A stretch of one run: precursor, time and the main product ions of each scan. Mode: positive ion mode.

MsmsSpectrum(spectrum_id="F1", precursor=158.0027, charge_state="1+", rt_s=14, mz=np.array([58.9538,97.0077,99.9799,106.9921,110.0139,117.9905,119.0190,125.0026,130.0168,131.0190,136.0012,146.0241,155.0296,156.0283]), intensity=np.array([9,25,9,29,4,100,5,66,6,11,85,6,18,8]))

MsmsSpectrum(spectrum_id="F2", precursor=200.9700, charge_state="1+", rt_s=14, mz=np.array([100.0245,105.0034,128.0193,129.0203,130.0168,130.0347,141.0320,146.0299,173.0411,185.9857,186.9843,190.9886,197.9923,198.0221]), intensity=np.array([19,13,100,30,34,15,13,17,15,54,46,32,14,12]))

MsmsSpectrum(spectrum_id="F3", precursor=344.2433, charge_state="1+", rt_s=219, mz=np.array([69.0702,81.0700,95.0856,105.0699,131.0856,143.0856,145.1012,155.0856,157.1014,159.1170,169.1013,181.1012,183.1170,239.1796]), intensity=np.array([57,63,58,71,80,85,89,65,60,61,74,60,100,63]))

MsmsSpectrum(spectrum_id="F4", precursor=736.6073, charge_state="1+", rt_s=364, mz=np.array([57.0703,58.0656,91.1010,93.0696,100.1123,249.0083,538.5059,603.6828,604.7963,736.6098]), intensity=np.array([8,16,6,7,17,8,9,8,10,100]))

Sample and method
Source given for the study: environmental samples
MS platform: Q Exactive
Preparation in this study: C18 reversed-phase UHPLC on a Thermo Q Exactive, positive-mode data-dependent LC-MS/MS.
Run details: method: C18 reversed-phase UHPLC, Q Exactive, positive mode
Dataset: EMP 500 Metabolomics
